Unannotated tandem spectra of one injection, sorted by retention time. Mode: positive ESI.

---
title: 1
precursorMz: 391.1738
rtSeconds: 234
peak_mz: [123.0793, 169.0898, 200.1348, 209.1098, 209.1384, 211.0893, 213.1039, 217.1401, 227.0928, 232.1151, 233.0246, 240.1968, 246.1497, 275.0894, 278.1176, 355.1936, 361.0813, 371.4009, 373.1822, 373.2218, 389.2042, 389.2603]
h: [31, 25, 31, 44, 47, 42, 25, 37, 32, 29, 34, 57, 30, 36, 26, 38, 26, 26, 35, 100, 49, 56]

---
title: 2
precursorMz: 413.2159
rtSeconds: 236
peak_mz: [165.0964, 180.1364, 183.1199, 185.1108, 201.0291, 227.1290, 233.0737, 239.1419, 245.1348, 253.0266, 255.1655, 310.1536, 317.1505, 339.2177, 343.1003, 347.2332, 351.1500, 367.1889, 395.2132, 411.1130, 411.1656, 411.2051]
h: [34, 51, 36, 39, 41, 29, 36, 29, 28, 36, 51, 30, 31, 33, 36, 29, 58, 37, 57, 37, 100, 32]

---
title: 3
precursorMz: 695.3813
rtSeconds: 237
peak_mz: [133.1017, 155.0879, 179.1270, 182.9731, 186.0971, 193.0881, 199.0809, 203.1012, 215.1126, 267.0672, 285.0914, 287.1092, 291.1524, 321.1453, 337.0959, 381.1436, 381.1830, 389.2339, 459.2288, 500.2995, 691.4331, 695.3829]
h: [3, 3, 4, 3, 3, 4, 4, 3, 6, 4, 4, 4, 4, 3, 5, 4, 3, 3, 4, 5, 4, 100]

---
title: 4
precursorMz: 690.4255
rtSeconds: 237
peak_mz: [95.0888, 109.0377, 111.0971, 182.1187, 197.1201, 199.1172, 205.0911, 207.1379, 215.1219, 216.1262, 251.1721, 254.0975, 256.1576, 259.1331, 262.1529, 347.1866, 349.1076, 365.2862, 379.2660, 405.2054, 628.3209, 655.3773]
h: [26, 24, 24, 22, 50, 20, 20, 21, 100, 32, 24, 21, 20, 22, 19, 34, 25, 20, 20, 22, 20, 28]

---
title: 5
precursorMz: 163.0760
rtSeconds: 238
peak_mz: [105.0328, 163.0758]
h: [26, 100]

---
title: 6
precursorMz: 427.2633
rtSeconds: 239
peak_mz: [93.0720, 99.0489, 158.0798, 176.1377, 223.0640, 225.1343, 225.1669, 234.0987, 261.1058, 271.0886, 283.1234, 287.1640, 290.2059, 291.1913, 345.1708, 349.1865, 388.2188, 407.1933, 407.2397, 411.0764, 425.2464, 427.2658]
h: [8, 17, 13, 14, 11, 20, 10, 9, 12, 8, 13, 9, 8, 11, 13, 11, 10, 11, 10, 9, 15, 100]

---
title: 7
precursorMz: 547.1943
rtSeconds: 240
peak_mz: [115.0785, 215.1206, 216.1526, 225.1517, 233.0135, 233.0782, 234.0887, 235.0672, 243.1099, 252.1854, 255.0786, 262.0999, 267.0893, 285.1286, 300.1102, 310.1431, 335.1850, 337.1038, 338.0157, 338.1134, 339.1043, 527.4773]
h: [2, 2, 3, 3, 4, 17, 6, 2, 3, 3, 2, 3, 2, 4, 2, 3, 6, 100, 4, 16, 5, 5]

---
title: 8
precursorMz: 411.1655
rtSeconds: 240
peak_mz: [121.0929, 143.0918, 165.0913, 167.0982, 214.1804, 215.1949, 224.1404, 235.1241, 236.1761, 239.0739, 247.0822, 250.0834, 258.1704, 270.1399, 280.1720, 303.2347, 327.0864, 351.1726, 359.2321, 391.2908, 409.2145, 411.1675]
h: [20, 20, 22, 14, 13, 16, 14, 15, 15, 13, 14, 14, 14, 14, 16, 17, 13, 20, 13, 19, 14, 100]

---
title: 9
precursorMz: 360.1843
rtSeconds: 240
peak_mz: [99.0415, 105.0196, 105.0325, 125.0571, 125.0938, 137.0273, 143.1105, 163.0722, 164.0722, 170.1481, 172.1266, 177.0970, 234.0469, 251.0805, 268.9960, 307.1881, 317.0801, 325.1964, 325.2517, 326.9973, 341.1901, 358.2147]
h: [9, 15, 23, 8, 13, 20, 12, 100, 22, 35, 15, 19, 11, 18, 6, 8, 12, 9, 7, 12, 10, 19]

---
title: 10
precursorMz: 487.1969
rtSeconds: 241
peak_mz: [99.0280, 107.0503, 133.0652, 159.0488, 159.0742, 178.0661, 185.0996, 191.0702, 211.0681, 213.0686, 219.1059, 245.0370, 245.0795, 247.0968, 261.0030, 261.1077, 271.0917, 301.2573, 325.1401, 326.1418, 345.1511, 417.0722]
h: [10, 15, 10, 8, 7, 11, 6, 9, 7, 7, 7, 6, 12, 7, 7, 12, 9, 6, 100, 34, 7, 6]

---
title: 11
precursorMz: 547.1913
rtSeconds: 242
peak_mz: [115.9588, 178.1060, 193.0882, 227.1096, 233.0801, 239.1076, 249.0869, 261.1119, 269.1431, 282.1454, 292.0962, 307.1381, 309.1222, 311.1167, 319.1492, 337.1042, 338.1263, 439.2437, 470.1115, 488.2107, 522.2905, 545.3093]
h: [20, 20, 18, 17, 28, 18, 23, 29, 24, 22, 17, 27, 26, 20, 27, 100, 20, 21, 22, 17, 22, 37]

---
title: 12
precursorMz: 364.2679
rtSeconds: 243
peak_mz: [105.0363, 143.1028, 163.0709, 169.8074, 170.1549, 170.2021, 171.1607, 215.0270, 225.0448, 232.1116, 258.1022, 259.1024, 263.1401, 274.1943, 279.1059, 295.0813, 305.1595, 309.1487, 313.0903, 324.0909, 341.0648, 364.2712]
h: [10, 9, 10, 4, 100, 4, 16, 4, 5, 7, 6, 14, 7, 6, 7, 6, 5, 10, 5, 4, 9, 38]

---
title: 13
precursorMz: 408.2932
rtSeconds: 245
peak_mz: [97.1045, 109.1052, 149.1027, 164.0809, 167.0726, 170.1543, 171.1590, 173.0681, 211.1391, 214.1724, 215.0246, 235.0144, 246.1380, 250.2113, 258.1955, 282.1962, 283.1626, 284.0918, 330.1649, 351.1424, 406.2303, 408.2908]
h: [2, 2, 4, 3, 2, 100, 11, 3, 2, 3, 4, 2, 2, 2, 3, 5, 2, 2, 3, 2, 3, 47]

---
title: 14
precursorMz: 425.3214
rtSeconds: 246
peak_mz: [105.0337, 149.0423, 160.9870, 163.0454, 170.1549, 183.1320, 188.0783, 197.1292, 218.1443, 227.0600, 236.8013, 275.1258, 278.0390, 293.1154, 367.1897, 407.1397, 408.2913, 409.2974, 410.3127, 423.1877, 423.2136, 423.2712]
h: [19, 19, 25, 24, 82, 21, 28, 26, 19, 18, 20, 17, 25, 18, 17, 20, 100, 17, 19, 37, 18, 18]

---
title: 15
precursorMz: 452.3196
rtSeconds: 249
peak_mz: [89.0609, 109.0699, 153.0959, 163.0334, 170.1553, 171.1589, 179.0039, 209.1588, 241.1176, 277.2138, 291.1545, 295.1897, 319.1797, 353.1983, 387.1918, 416.0419, 424.3911, 434.2209, 435.2543, 450.2523, 450.2877, 452.3133]
h: [11, 13, 10, 10, 100, 19, 10, 12, 11, 10, 13, 11, 10, 13, 11, 9, 9, 10, 9, 10, 9, 91]

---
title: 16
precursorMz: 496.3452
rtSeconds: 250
peak_mz: [133.0877, 164.0883, 170.1536, 171.1575, 221.1173, 221.1599, 235.0523, 240.1219, 259.0882, 261.0204, 261.0511, 261.1100, 262.1042, 267.1665, 277.1406, 283.1957, 323.1158, 364.2713, 370.2436, 475.2269, 494.2874, 496.3434]
h: [2, 2, 100, 14, 3, 2, 2, 2, 7, 2, 3, 41, 4, 2, 2, 2, 2, 2, 3, 3, 2, 26]

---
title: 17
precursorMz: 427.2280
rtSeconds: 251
peak_mz: [89.0613, 105.0255, 121.0646, 143.1076, 144.1131, 159.1189, 170.1509, 177.0523, 210.0789, 225.0937, 229.1531, 235.1477, 237.0666, 241.0735, 275.1216, 293.1291, 294.0739, 295.1309, 395.2096, 425.1899, 425.2505, 427.2233]
h: [7, 7, 6, 14, 7, 8, 7, 7, 6, 7, 9, 9, 8, 7, 7, 7, 7, 7, 9, 7, 17, 100]

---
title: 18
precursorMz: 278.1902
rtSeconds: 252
peak_mz: [91.0574, 107.0795, 117.0743, 135.1130, 141.0932, 161.0668, 173.1349, 189.1256, 191.0830, 192.0701, 195.1302, 204.0884, 205.0549, 207.0940, 211.1009, 233.0928, 233.1402, 235.1385, 248.0841, 259.0972, 260.1943]
h: [52, 31, 62, 34, 15, 32, 29, 34, 35, 35, 18, 20, 25, 16, 22, 24, 100, 31, 23, 18, 18]

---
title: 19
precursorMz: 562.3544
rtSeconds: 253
peak_mz: [109.0689, 133.0911, 166.1213, 190.0984, 204.0967, 213.1164, 215.1229, 228.0895, 247.0913, 259.0818, 276.1570, 323.0785, 337.1100, 346.1941, 365.1067, 379.2225, 381.1994, 384.1152, 391.2072, 395.1058, 560.3067, 562.3488]
h: [11, 14, 16, 11, 14, 10, 18, 10, 11, 14, 10, 10, 27, 11, 10, 10, 14, 11, 11, 14, 11, 100]

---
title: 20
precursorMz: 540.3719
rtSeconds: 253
peak_mz: [125.0687, 131.0764, 143.1042, 151.0905, 170.1521, 171.1550, 179.0933, 195.1432, 226.1553, 257.0378, 260.9047, 337.0948, 341.0941, 369.1926, 389.1464, 414.2612, 501.2741, 521.2933, 537.3624, 538.2516, 538.3687, 540.3783]
h: [20, 18, 14, 22, 100, 22, 14, 14, 17, 18, 19, 35, 14, 16, 13, 15, 15, 15, 14, 17, 19, 30]

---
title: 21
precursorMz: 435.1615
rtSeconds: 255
peak_mz: [85.0261, 117.0660, 119.0687, 175.1141, 199.1348, 209.0685, 211.1213, 225.0726, 233.0372, 261.1069, 267.8705, 295.1354, 303.1031, 377.1434, 377.1741, 401.1451, 415.2430, 417.2229, 433.1338, 433.1971, 433.2367, 435.1602]
h: [1, 1, 1, 1, 1, 1, 1, 1, 1, 1, 1, 1, 1, 1, 1, 1, 1, 1, 1, 1, 1, 100]

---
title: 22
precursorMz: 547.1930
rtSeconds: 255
peak_mz: [159.1075, 165.0191, 233.0750, 236.0441, 245.1452, 256.9705, 259.0949, 261.1042, 265.1939, 288.1570, 301.0563, 307.1420, 311.1920, 318.1387, 328.8416, 337.1023, 338.1072, 362.1816, 367.1548, 374.1644, 386.1284, 545.3222]
h: [4, 6, 15, 4, 4, 4, 4, 7, 4, 4, 4, 5, 4, 6, 4, 100, 17, 4, 5, 6, 4, 5]

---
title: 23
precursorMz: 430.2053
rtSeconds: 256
peak_mz: [105.0317, 115.0589, 130.0936, 149.0585, 189.1140, 203.0924, 205.1207, 207.0663, 209.1204, 211.1295, 227.1265, 235.1230, 245.1162, 245.1386, 247.0661, 295.1286, 295.1548, 296.1566, 307.1096, 355.1905, 413.1883, 415.2429]
h: [26, 23, 23, 50, 37, 64, 25, 24, 33, 25, 37, 43, 41, 100, 24, 45, 57, 27, 37, 25, 25, 34]

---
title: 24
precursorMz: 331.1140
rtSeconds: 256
peak_mz: [105.0326, 123.1137, 149.0585, 149.0942, 150.0625, 151.1007, 160.1023, 161.1368, 163.1165, 165.0596, 167.0612, 168.9514, 187.1077, 253.1547, 273.1580, 277.1710, 299.0412, 311.1743, 319.1068, 329.0269, 329.1926, 331.1129]
h: [2, 2, 62, 2, 8, 5, 3, 3, 2, 7, 3, 2, 3, 3, 2, 2, 3, 2, 3, 2, 4, 100]

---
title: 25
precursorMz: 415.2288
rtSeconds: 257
peak_mz: [97.1036, 125.0957, 133.0811, 143.0983, 153.0927, 157.0866, 175.0844, 189.1078, 227.1216, 228.1231, 231.2013, 233.0741, 235.0075, 235.1136, 235.1400, 236.1146, 281.1194, 295.1248, 361.2450, 379.1876, 413.2398, 415.2294]
h: [19, 16, 11, 10, 9, 8, 11, 28, 46, 9, 9, 9, 9, 8, 18, 9, 9, 10, 9, 8, 9, 100]

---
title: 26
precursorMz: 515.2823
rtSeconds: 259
peak_mz: [133.0884, 144.1136, 170.1424, 207.0746, 220.1254, 235.1279, 251.0905, 261.1046, 263.1236, 265.0605, 273.0186, 273.1573, 283.0761, 316.1608, 325.1498, 391.0882, 395.1460, 413.0460, 496.3188, 499.2008, 500.3208, 515.2801]
h: [4, 4, 4, 4, 3, 5, 4, 10, 3, 5, 3, 4, 4, 4, 3, 3, 4, 4, 4, 4, 4, 100]

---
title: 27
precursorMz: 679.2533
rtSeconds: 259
peak_mz: [107.0790, 152.0853, 159.0796, 167.0677, 179.0813, 191.0681, 263.1673, 335.1702, 337.1054, 338.0436, 338.1039, 339.1167, 340.1197, 365.0122, 365.0698, 365.1345, 366.1363, 367.1502, 369.0447, 580.2900, 587.2624, 677.3807]
h: [2, 3, 2, 2, 3, 3, 2, 3, 46, 3, 14, 7, 3, 3, 10, 100, 12, 4, 3, 3, 2, 4]

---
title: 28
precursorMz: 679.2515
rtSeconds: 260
peak_mz: [119.0855, 142.0737, 181.0576, 217.1612, 227.0660, 287.1668, 315.0544, 337.0452, 337.1047, 338.0067, 338.0511, 338.1080, 339.1063, 347.1860, 363.1857, 365.1338, 366.1387, 367.1460, 381.0036, 395.1806, 471.1962, 597.7432]
h: [3, 3, 3, 3, 3, 4, 3, 3, 56, 3, 4, 11, 3, 3, 3, 100, 23, 7, 3, 3, 7, 3]

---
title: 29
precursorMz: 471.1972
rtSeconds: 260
peak_mz: [149.0631, 153.0285, 160.0740, 227.0441, 227.0647, 227.1270, 233.0778, 234.0888, 245.0645, 259.0872, 261.1085, 262.1113, 263.0675, 263.1145, 290.1437, 301.0959, 319.1109, 320.1782, 335.2193, 455.1855, 455.2257, 471.1919]
h: [7, 7, 8, 7, 11, 13, 37, 8, 11, 7, 100, 15, 9, 6, 7, 37, 9, 8, 7, 6, 7, 72]

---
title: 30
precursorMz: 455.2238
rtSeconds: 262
peak_mz: [83.0453, 149.0591, 169.0716, 170.1551, 190.0852, 201.1190, 239.1549, 247.1038, 255.1539, 277.0756, 279.0766, 283.1496, 317.1088, 334.0802, 355.1928, 374.8491, 417.2514, 437.2586, 438.1962, 443.4944, 452.7846, 453.2113]
h: [85, 100, 64, 93, 71, 65, 58, 79, 78, 67, 58, 57, 82, 61, 71, 72, 71, 62, 64, 72, 83, 60]

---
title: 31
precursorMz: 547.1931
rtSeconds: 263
peak_mz: [202.1383, 229.1313, 233.0399, 233.0721, 234.0805, 293.1304, 305.0916, 305.2478, 335.1476, 336.2615, 337.0447, 337.1022, 338.0323, 338.1057, 339.0773, 339.1117, 383.1579, 477.1994, 512.3422, 544.7017, 545.1085, 545.2936]
h: [3, 4, 3, 17, 6, 3, 3, 3, 3, 3, 9, 100, 3, 19, 2, 5, 3, 2, 3, 4, 3, 3]

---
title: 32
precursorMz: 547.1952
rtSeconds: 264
peak_mz: [115.0100, 233.0572, 233.0797, 240.7877, 245.1393, 251.1630, 261.1104, 287.1506, 287.1840, 307.1449, 309.1575, 318.0885, 336.1084, 336.9050, 337.0369, 337.1063, 338.0242, 338.1066, 339.1147, 363.1604, 365.1278, 545.2441]
h: [3, 8, 16, 3, 3, 3, 5, 3, 3, 3, 3, 4, 3, 3, 6, 100, 6, 27, 5, 3, 3, 4]

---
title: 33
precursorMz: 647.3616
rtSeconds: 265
peak_mz: [148.0680, 173.1134, 213.1533, 220.0955, 227.0571, 277.1380, 279.1430, 308.1724, 315.1754, 332.1613, 335.1832, 337.0079, 337.0996, 352.2367, 365.1414, 365.1925, 387.1039, 550.2540, 629.4322, 645.2735, 645.3463, 647.3652]
h: [5, 4, 6, 4, 4, 5, 4, 4, 5, 4, 11, 4, 100, 4, 12, 5, 5, 4, 8, 4, 5, 39]

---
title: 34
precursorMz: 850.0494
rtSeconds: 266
peak_mz: [167.0928, 186.1418, 232.9228, 279.1476, 312.9602, 317.9624, 331.2071, 351.2117, 371.1240, 411.9275, 471.8950, 471.9646, 509.2802, 543.9664, 573.1960, 675.9877, 695.9757, 807.9870, 808.9484, 809.0147, 810.9051, 850.0422]
h: [11, 14, 11, 11, 10, 9, 10, 9, 9, 9, 10, 10, 10, 10, 10, 13, 10, 100, 13, 19, 9, 63]

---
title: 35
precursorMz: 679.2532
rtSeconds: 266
peak_mz: [93.0667, 117.0720, 163.1218, 183.0912, 184.0738, 222.0704, 317.1208, 337.1031, 338.0373, 338.1041, 339.1268, 339.1847, 351.1862, 351.2138, 353.2178, 363.1815, 365.1354, 366.1376, 367.1425, 571.8651, 676.3541, 677.3970]
h: [3, 4, 3, 4, 3, 3, 2, 47, 3, 8, 3, 3, 4, 8, 5, 3, 100, 30, 3, 2, 2, 3]

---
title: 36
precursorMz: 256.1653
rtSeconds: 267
peak_mz: [81.0723, 93.0722, 98.9869, 99.1214, 101.0551, 110.1040, 117.0931, 129.0408, 163.0023, 163.0527, 163.0786, 163.1765, 167.1473, 195.1256, 209.1157, 219.2104, 237.1472, 238.2223, 239.0891, 239.1258, 240.1166, 240.1394]
h: [13, 12, 100, 18, 10, 5, 15, 8, 13, 28, 63, 4, 14, 19, 14, 10, 10, 5, 18, 37, 9, 13]

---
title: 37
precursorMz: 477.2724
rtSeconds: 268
peak_mz: [83.0471, 98.8608, 98.9859, 105.0707, 106.0751, 117.0017, 117.0858, 163.0779, 167.0990, 227.1294, 239.0823, 239.1325, 240.1429, 249.1024, 261.1098, 265.1725, 267.1549, 313.1047, 355.1672, 475.2002, 475.2441, 475.3448]
h: [3, 4, 100, 3, 4, 4, 4, 8, 5, 4, 4, 16, 6, 4, 4, 4, 3, 4, 5, 4, 5, 4]

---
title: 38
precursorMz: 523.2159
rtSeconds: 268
peak_mz: [100.0312, 103.0792, 130.1206, 133.1002, 153.0930, 169.9518, 196.9635, 201.1223, 233.1430, 251.2091, 259.1432, 261.1083, 263.1704, 283.1362, 284.1021, 343.1613, 385.2177, 403.1853, 463.1697, 463.1988, 521.3115, 523.2145]
h: [6, 6, 8, 6, 5, 6, 6, 18, 6, 7, 6, 5, 6, 11, 6, 10, 7, 5, 17, 20, 9, 100]

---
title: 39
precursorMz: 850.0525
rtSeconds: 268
peak_mz: [171.0877, 175.1095, 193.1169, 219.0302, 222.1204, 225.1555, 244.1745, 245.9404, 248.9214, 253.1520, 297.1844, 319.9416, 352.1844, 421.2623, 543.9787, 675.9341, 675.9697, 807.8273, 807.8819, 807.9897, 809.0067, 850.0512]
h: [7, 7, 8, 8, 7, 9, 7, 9, 9, 10, 9, 9, 10, 7, 10, 10, 13, 9, 14, 100, 24, 26]

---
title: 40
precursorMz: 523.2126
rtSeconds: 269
peak_mz: [83.0454, 117.0566, 123.0770, 128.0593, 134.0911, 155.0885, 201.1363, 245.1131, 249.1890, 265.1756, 268.2165, 285.1428, 287.1483, 337.0980, 343.1424, 353.1970, 366.1318, 463.1394, 463.1746, 507.3699, 521.3461, 523.2106]
h: [7, 11, 7, 7, 7, 6, 9, 7, 7, 7, 7, 6, 8, 9, 8, 6, 7, 13, 22, 7, 9, 100]

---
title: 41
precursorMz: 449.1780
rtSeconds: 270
peak_mz: [105.0287, 127.1141, 137.0642, 149.0639, 169.0462, 189.1156, 191.0530, 227.1338, 236.0727, 241.1149, 252.0694, 259.1600, 261.1037, 263.1002, 269.9123, 273.1533, 282.1395, 429.2300, 429.2566, 430.2384, 447.2886, 449.1817]
h: [6, 5, 7, 7, 7, 7, 7, 8, 6, 6, 7, 11, 7, 7, 6, 6, 6, 11, 6, 6, 14, 100]

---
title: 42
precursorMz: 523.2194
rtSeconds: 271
peak_mz: [98.9793, 149.0467, 171.1038, 173.0973, 177.0610, 201.1225, 243.0968, 245.1298, 261.1137, 283.1142, 337.2161, 338.0275, 403.0897, 403.1690, 404.1772, 405.1699, 423.1765, 463.1860, 505.3350, 520.2814, 521.2639, 523.2189]
h: [16, 10, 11, 9, 9, 12, 10, 10, 12, 12, 9, 9, 11, 30, 18, 10, 10, 30, 11, 12, 16, 100]

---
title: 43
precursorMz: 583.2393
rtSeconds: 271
peak_mz: [95.0501, 105.0382, 163.0773, 177.0140, 183.1037, 235.0354, 243.1288, 246.9604, 247.1438, 250.9128, 261.1298, 267.1590, 286.1041, 317.1965, 344.1582, 396.3073, 463.0083, 463.1895, 523.2297, 524.2170, 563.0291, 583.2395]
h: [12, 10, 23, 11, 15, 11, 12, 12, 11, 11, 11, 22, 11, 10, 22, 11, 12, 19, 27, 13, 12, 100]

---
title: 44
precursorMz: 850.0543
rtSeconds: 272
peak_mz: [95.0468, 159.0693, 167.1081, 221.1207, 227.9246, 228.9185, 233.0690, 238.1476, 248.9180, 259.9357, 390.1843, 451.9727, 460.9911, 465.2490, 543.9651, 563.9727, 655.9911, 675.9784, 807.8298, 807.9151, 808.0020, 808.9973]
h: [9, 9, 9, 9, 19, 14, 9, 9, 11, 11, 9, 13, 9, 11, 13, 11, 12, 12, 21, 14, 100, 27]

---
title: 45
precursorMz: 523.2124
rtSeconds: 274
peak_mz: [95.0541, 98.9816, 119.0010, 124.0957, 165.0921, 178.0515, 207.1104, 215.0529, 278.2149, 283.1169, 283.1465, 331.0531, 337.0963, 339.7884, 365.1218, 367.1897, 403.1835, 463.2056, 469.3370, 521.2769, 521.3358, 523.2095]
h: [18, 52, 18, 23, 24, 17, 17, 21, 19, 17, 37, 27, 42, 17, 18, 18, 39, 18, 18, 27, 30, 100]

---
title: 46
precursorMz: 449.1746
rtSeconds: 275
peak_mz: [89.0623, 105.0348, 148.9883, 149.0236, 149.0578, 150.0268, 150.0646, 169.0974, 170.1463, 193.0369, 193.0860, 194.0959, 205.0584, 237.0723, 259.1516, 341.0982, 342.1036, 429.2394, 432.3132, 447.1988, 447.2677, 449.1752]
h: [22, 19, 9, 75, 100, 25, 16, 8, 8, 14, 81, 15, 8, 59, 11, 31, 8, 18, 9, 11, 8, 37]

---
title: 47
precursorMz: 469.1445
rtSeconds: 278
peak_mz: [171.0952, 175.1551, 206.0820, 221.1417, 233.0703, 261.0101, 261.0577, 261.1097, 261.1433, 262.0680, 262.1019, 291.1827, 300.9804, 335.1555, 341.1779, 361.1794, 430.2445, 451.2023, 467.1440, 467.2278, 467.2561, 469.1383]
h: [10, 10, 10, 9, 28, 10, 12, 100, 10, 10, 31, 13, 12, 9, 10, 10, 11, 11, 12, 12, 11, 84]

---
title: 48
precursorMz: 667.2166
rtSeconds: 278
peak_mz: [171.1401, 177.0938, 266.2436, 316.2021, 326.2308, 326.2465, 333.1682, 337.0741, 337.1052, 338.0667, 338.1035, 351.1816, 353.0200, 353.0545, 353.0945, 353.2042, 354.0973, 355.1166, 358.1436, 447.1894, 549.1318, 630.3029]
h: [9, 8, 8, 9, 13, 13, 10, 27, 40, 8, 18, 12, 9, 13, 100, 13, 22, 10, 8, 8, 8, 9]

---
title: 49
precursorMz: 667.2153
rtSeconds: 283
peak_mz: [95.0516, 111.0891, 183.1176, 227.1410, 233.0587, 247.1859, 335.1690, 335.2271, 337.1016, 338.1093, 351.2037, 353.0347, 353.1010, 353.1913, 354.0395, 354.0992, 356.1162, 365.1506, 369.1761, 527.2529, 528.1976, 609.2485]
h: [3, 3, 3, 5, 3, 3, 4, 3, 100, 16, 3, 7, 79, 4, 3, 11, 2, 3, 3, 3, 3, 8]

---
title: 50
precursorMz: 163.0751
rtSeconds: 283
peak_mz: [105.0176, 105.0329, 115.9044, 119.0371]
h: [45, 100, 12, 18]

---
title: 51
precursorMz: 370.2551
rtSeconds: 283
peak_mz: [87.0384, 95.0879, 148.0641, 153.9977, 163.0709, 163.1473, 189.0872, 215.1530, 225.0889, 233.0776, 249.2117, 251.0790, 256.1624, 259.1874, 277.1089, 277.2046, 277.2249, 311.1508, 321.1714, 351.2512, 352.2578, 370.2513]
h: [12, 11, 9, 11, 11, 11, 14, 9, 12, 30, 9, 10, 13, 10, 9, 22, 14, 8, 11, 14, 8, 100]

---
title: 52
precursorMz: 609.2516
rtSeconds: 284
peak_mz: [227.1444, 233.0772, 238.1599, 245.1364, 265.1440, 303.1197, 311.0095, 337.1093, 338.1055, 365.1342, 388.0989, 402.2302, 429.1799, 489.2072, 490.2205, 522.2447, 549.2144, 549.2446, 550.2329, 607.3103, 607.3673, 609.2557]
h: [9, 10, 6, 5, 6, 6, 6, 10, 6, 9, 6, 7, 6, 13, 7, 6, 17, 15, 9, 8, 7, 100]

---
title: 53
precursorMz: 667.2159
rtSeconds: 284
peak_mz: [169.0984, 192.0828, 225.0783, 227.1437, 284.0299, 335.1451, 337.1093, 338.1115, 351.2210, 353.0576, 353.1027, 353.1978, 354.1087, 365.1339, 366.1460, 369.1888, 527.2384, 549.2408, 587.2783, 609.1714, 609.2555, 665.3319]
h: [61, 22, 19, 45, 19, 20, 100, 21, 19, 25, 67, 46, 40, 32, 22, 24, 28, 21, 44, 25, 50, 27]

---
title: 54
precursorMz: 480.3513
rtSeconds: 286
peak_mz: [89.0596, 198.1134, 198.1849, 199.1897, 233.0750, 234.0813, 241.1738, 269.1320, 325.2543, 326.2212, 330.2679, 461.3209, 480.3521]
h: [1, 1, 100, 17, 4, 1, 3, 2, 1, 4, 1, 1, 51]

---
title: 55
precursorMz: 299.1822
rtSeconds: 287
peak_mz: [95.0882, 98.9880, 99.0799, 108.0722, 141.0865, 141.1291, 177.1615, 183.0956, 183.1375, 239.2403, 243.1907, 257.2446, 261.1232, 265.2594, 281.1574, 299.1825]
h: [1, 1, 1, 1, 1, 1, 1, 1, 1, 1, 1, 1, 1, 1, 1, 100]

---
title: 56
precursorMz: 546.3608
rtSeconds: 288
peak_mz: [133.9702, 147.1218, 185.0880, 186.1114, 189.0508, 222.1903, 228.1347, 230.1470, 233.0452, 233.0742, 244.1271, 247.0861, 317.2254, 337.0390, 337.1020, 338.0175, 338.0741, 338.1053, 350.1990, 387.1864, 511.3291, 546.3594]
h: [2, 2, 2, 2, 2, 2, 2, 2, 3, 6, 2, 2, 2, 5, 44, 2, 4, 10, 2, 3, 2, 100]

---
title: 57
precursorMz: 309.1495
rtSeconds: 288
peak_mz: [137.0534, 152.0607, 162.0714, 167.0634, 172.0833, 185.1001, 186.0695, 188.1530, 207.0794, 229.2075, 235.0143, 235.0278, 235.0691, 236.0894, 249.1384, 250.1347, 260.0671, 261.2198, 267.0795, 277.1271, 291.1851, 292.1792]
h: [43, 45, 100, 37, 63, 48, 31, 35, 50, 33, 27, 31, 72, 48, 47, 38, 31, 42, 44, 40, 44, 46]

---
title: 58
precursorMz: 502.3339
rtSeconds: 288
peak_mz: [105.0260, 125.0524, 149.0502, 159.1012, 161.0926, 166.0040, 169.8908, 197.0871, 207.1402, 233.0730, 249.0853, 261.0698, 261.1052, 262.0824, 262.1132, 265.0986, 289.1442, 293.1748, 366.2502, 401.2463, 477.0117, 502.3284]
h: [17, 18, 17, 19, 16, 17, 24, 18, 17, 18, 17, 19, 49, 24, 19, 17, 17, 23, 18, 16, 20, 100]

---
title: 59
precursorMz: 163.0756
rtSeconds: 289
peak_mz: [104.0147, 105.0341, 106.0277, 163.0777]
h: [5, 38, 8, 100]

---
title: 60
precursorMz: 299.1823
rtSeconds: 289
peak_mz: [105.0336, 109.0894, 163.0851, 164.0819, 189.1679, 191.1100, 209.1580, 221.1087, 239.2446, 244.2133, 257.2387, 258.2019, 261.2283, 268.0840, 279.1353, 279.2279, 280.2054, 280.2485, 283.1281, 283.2000, 297.2520, 299.1838]
h: [9, 11, 10, 8, 9, 11, 8, 8, 7, 11, 23, 8, 7, 11, 13, 14, 7, 8, 7, 9, 11, 100]

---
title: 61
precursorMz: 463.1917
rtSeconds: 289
peak_mz: [105.0365, 172.1452, 175.0900, 189.1570, 194.0802, 195.0650, 199.1469, 209.0848, 220.1380, 225.1791, 228.1438, 233.0766, 244.0883, 255.1580, 273.0980, 297.1674, 321.1102, 342.1323, 347.1129, 446.1306, 461.1526, 463.1927]
h: [6, 6, 5, 7, 7, 8, 6, 6, 6, 6, 7, 10, 5, 5, 7, 5, 5, 5, 19, 6, 6, 100]

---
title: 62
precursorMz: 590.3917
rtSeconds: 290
peak_mz: [96.0585, 144.1192, 159.1175, 171.1244, 177.0927, 188.0659, 191.0749, 225.0394, 227.1333, 236.0938, 237.0961, 239.0918, 245.1356, 283.1140, 313.1689, 337.0872, 338.1189, 348.1825, 365.1424, 433.2200, 439.2588, 590.3834]
h: [14, 14, 14, 31, 16, 16, 14, 15, 16, 13, 12, 12, 16, 14, 13, 17, 16, 16, 12, 13, 13, 100]

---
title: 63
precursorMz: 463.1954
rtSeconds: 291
peak_mz: [105.0297, 149.0617, 171.1357, 183.1413, 187.0744, 191.1733, 201.1609, 217.0808, 227.0344, 233.0695, 243.0877, 258.1061, 281.0965, 303.1008, 309.0853, 321.1368, 329.1866, 341.1358, 443.2609, 449.2379, 461.2722, 463.1981]
h: [10, 10, 6, 6, 8, 8, 8, 6, 7, 8, 8, 9, 7, 7, 7, 9, 7, 10, 6, 7, 14, 100]

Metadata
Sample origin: Homo sapiens
Mass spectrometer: maXis
Sample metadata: method: reverse phase C18, positive ESI, maXis II; treatment: decomposition of donor body outdoors; extract: 80% methanol; material: skin swab; clinical group: deceased
Project: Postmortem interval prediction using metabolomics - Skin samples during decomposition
